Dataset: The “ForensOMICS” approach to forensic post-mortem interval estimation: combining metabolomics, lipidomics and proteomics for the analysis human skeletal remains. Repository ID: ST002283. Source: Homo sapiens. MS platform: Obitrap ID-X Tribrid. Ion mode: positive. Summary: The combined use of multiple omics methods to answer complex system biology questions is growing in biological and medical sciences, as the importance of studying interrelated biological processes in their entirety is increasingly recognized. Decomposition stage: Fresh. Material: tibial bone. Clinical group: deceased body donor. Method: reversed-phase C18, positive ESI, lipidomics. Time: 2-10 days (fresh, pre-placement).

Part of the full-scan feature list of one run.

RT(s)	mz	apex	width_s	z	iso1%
103	557.850	1.6e6	7	1	11
103	645.401	1.2e6	7	2	69
103	667.415	7.9e5	7	2	98
103	377.181	6.2e5	6	-	-
103	689.428	6.0e5	6	2	87
103	640.391	5.8e5	5	1	40
103	1140.689	4.4e5	4	-	-
103	711.440	4.4e5	6	-	-
103	596.365	3.4e5	6	1	59
103	453.345	2.7e5	8	-	-
103	375.165	2.7e5	6	-	-
103	1184.716	2.6e5	6	-	-
104	355.198	6.4e5	7	-	-
104	1096.662	6.3e5	6	-	-
104	393.155	3.5e5	4	-	-
104	552.338	3.0e5	5	-	-
104	405.212	2.9e5	8	-	-
104	383.230	2.9e5	7	-	-
104	514.827	2.5e5	5	-	-
106	763.472	3.4e5	10	-	-
107	675.420	1.9e6	8	-	-
107	809.409	1.6e6	5	1	40
107	897.460	1.5e6	3	1	38
107	853.434	1.4e6	4	1	63
107	1008.610	1.4e6	7	1	55
107	697.433	1.4e6	7	1	39
107	1052.636	1.3e6	3	1	54
107	941.486	1.2e6	3	1	59
107	447.284	1.2e6	7	2	56
107	985.512	1.2e6	2	1	45
107	1156.699	1.0e6	9	-	-
107	719.446	9.7e5	7	-	-
107	741.460	9.3e5	6	2	61
107	1029.539	8.6e5	2	1	50
107	1097.665	5.8e5	3	-	-
107	766.386	5.3e5	3	-	-
107	1073.565	4.7e5	6	-	-
107	723.467	4.2e5	9	-	-
107	679.441	4.1e5	9	-	-
107	503.336	4.0e5	6	-	-
107	685.883	4.0e5	3	2	49
107	702.434	3.7e5	7	-	-
107	438.770	3.6e5	7	-	-
107	397.246	3.1e5	5	-	-
107	501.775	2.7e5	5	-	-
107	861.670	2.6e5	5	-	-
107	902.126	2.5e5	3	-	-
107	460.784	2.6e5	6	-	-
108	591.388	4.8e5	5	-	-
108	675.921	1.5e6	7	2	47
108	765.383	1.3e6	3	-	-
108	697.935	1.2e6	7	-	-
108	1112.673	1.1e6	9	-	-
108	721.357	9.4e5	4	-	-
108	610.383	9.4e5	8	-	-
108	654.410	7.9e5	7	-	-
108	719.948	7.0e5	7	-	-
108	1089.575	6.5e5	7	-	-
108	677.331	6.2e5	3	-	-
108	1045.550	5.4e5	9	1	62
108	635.415	5.4e5	4	-	-
108	790.486	4.4e5	7	-	-
108	547.362	3.7e5	10	-	-
108	1114.680	3.3e5	8	-	-
108	533.346	2.9e5	10	-	-
108	589.278	2.6e5	9	-	-
109	588.371	1.1e6	9	-	-
109	632.397	1.1e6	7	-	-
109	742.462	3.7e5	6	-	-
109	763.974	3.4e5	7	-	-
109	610.885	3.4e5	8	-	-
109	1002.527	2.7e5	8	-	-
109	636.447	2.5e5	8	-	-
109	500.380	3.3e5	20	-	-
109	588.872	3.1e5	7	-	-
110	720.450	3.8e5	7	-	-
110	793.490	2.9e5	8	-	-
111	568.349	1.3e6	8	1	29
111	1157.703	5.7e5	8	1	32
111	771.979	4.0e5	5	-	-
111	633.305	3.7e5	9	-	-
111	553.806	3.0e5	5	-	-
111	387.182	3.0e5	4	-	-
111	632.898	2.7e5	8	-	-
111	1068.647	1.3e6	9	1	67
111	1113.677	6.1e5	9	-	-
111	880.615	2.7e5	4	-	-
113	705.438	1.0e6	7	2	83
113	684.428	5.9e5	6	2	42
113	432.239	3.7e5	5	-	-
113	771.477	3.7e5	8	-	-
113	566.859	3.6e5	7	-	-
113	531.793	3.2e5	4	-	-
113	512.815	2.4e5	4	-	-
113	524.323	9.7e5	5	1	29
113	957.498	7.8e5	5	1	44
113	727.451	7.0e5	7	2	89
113	1001.524	5.3e5	9	-	-
113	749.464	4.7e5	9	2	88
113	480.297	4.2e5	6	1	44
